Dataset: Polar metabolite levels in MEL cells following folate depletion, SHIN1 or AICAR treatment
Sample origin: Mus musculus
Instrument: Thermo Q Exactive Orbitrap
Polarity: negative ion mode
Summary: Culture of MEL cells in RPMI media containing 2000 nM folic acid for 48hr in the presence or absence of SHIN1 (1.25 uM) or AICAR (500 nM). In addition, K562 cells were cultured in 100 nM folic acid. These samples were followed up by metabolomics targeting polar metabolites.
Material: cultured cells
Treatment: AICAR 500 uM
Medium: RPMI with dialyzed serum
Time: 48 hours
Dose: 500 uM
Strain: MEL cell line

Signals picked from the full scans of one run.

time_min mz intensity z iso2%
11.19 176.020 1.3e7 1 -
11.19 104.035 1.0e7 1 -
11.19 134.047 7.9e6 1 -
11.19 135.024 2.5e6 - -
11.23 392.027 1.2e6 - -
11.31 135.025 1.8e6 - -
11.35 175.036 1.7e7 1 1
11.35 132.030 1.4e7 1 -
11.35 259.022 2.1e6 1 -
11.38 581.122 1.5e6 1 -
11.42 373.100 2.0e7 1 2
11.42 186.046 2.1e6 2 -
11.46 184.985 2.2e6 - -
11.50 94.980 5.5e6 - -
11.50 75.009 2.2e6 - -
11.53 118.998 2.9e7 1 1
11.53 335.006 2.0e7 1 3
11.53 334.010 4.7e6 - -
11.53 246.990 1.8e6 - -
11.61 535.083 1.3e6 2 -
11.65 105.019 2.5e6 - -
11.69 351.037 3.1e6 1 3
11.73 338.066 4.8e6 1 4
11.73 88.988 3.0e6 - -
11.84 88.988 2.5e7 - -
11.84 165.040 3.7e6 1 -
11.84 209.030 2.9e6 1 2
11.84 313.003 1.6e6 1 4
11.84 166.975 1.5e6 - -
11.92 88.988 4.6e7 1 1
11.92 611.146 3.7e7 1 9
11.92 220.939 9.1e6 1 3
11.92 617.153 2.1e6 1 7
11.92 148.955 1.8e6 - -
11.92 298.916 1.2e6 - -
11.95 305.068 1.8e7 2 -
11.95 210.972 2.8e6 1 4
11.95 306.066 1.3e6 2 -
11.95 270.938 1.2e6 - -
11.99 288.949 2.0e6 - -
11.99 336.057 1.5e6 1 -
12.03 128.035 1.2e6 - -
12.07 204.999 1.3e6 1 -
12.11 496.987 7.8e6 1 4
12.11 518.956 1.9e6 1 14
12.11 258.974 1.2e6 2 -
12.15 96.960 4.9e6 - -
12.15 194.927 3.4e6 - -
12.15 174.040 2.0e6 1 -
12.15 251.961 1.3e6 2 -
12.18 482.961 8.7e6 1 4
12.18 504.929 1.4e6 1 19
12.22 191.019 7.0e7 1 1
12.22 338.988 7.8e6 1 3
12.22 173.009 4.6e6 1 2
12.22 294.993 2.2e6 1 4
12.22 129.019 2.1e6 1 -
12.26 111.008 4.7e6 1 -
12.34 372.970 1.8e6 1 5
12.46 354.061 4.8e6 1 4
12.46 481.977 2.9e6 1 3
12.46 319.030 1.6e6 1 3
12.49 337.041 1.2e6 1 3
12.57 94.980 4.6e6 - -
12.65 390.068 1.1e7 1 3
12.80 94.980 4.6e6 - -
12.84 344.026 6.1e6 1 2
12.88 304.060 1.9e6 1 4
12.96 186.004 1.6e6 1 -
13.00 116.983 4.5e6 1 1
13.04 334.041 3.7e6 1 -
13.09 320.026 3.9e6 1 3
13.14 521.982 6.9e6 1 3
13.14 543.950 2.0e6 1 16
13.14 465.093 1.4e6 1 3
13.14 271.472 1.2e6 2 -
13.16 94.980 4.4e6 - -
13.26 453.066 4.0e6 1 4
13.26 226.029 2.8e6 2 -
13.36 347.025 2.9e6 1 3
13.41 186.004 6.5e6 1 -
13.41 114.019 2.7e6 1 -
13.53 94.980 4.5e6 - -
13.61 127.003 2.2e6 1 1
13.80 94.980 5.0e6 - -
13.90 173.104 1.1e7 1 -
13.90 131.082 1.7e6 1 -
13.90 172.958 1.7e6 - -
13.95 183.112 1.8e6 - -
13.97 173.009 2.1e6 1 2
14.02 94.980 5.0e6 - -
14.22 94.980 4.3e6 - -
14.24 186.004 1.6e6 1 -
14.67 299.004 2.5e6 1 2
14.79 94.980 4.3e6 - -
15.41 194.906 1.4e6 - -
16.06 94.980 3.7e6 - -
16.29 94.980 3.4e6 - -
16.51 94.981 2.8e6 - -
16.94 94.980 3.3e6 - -
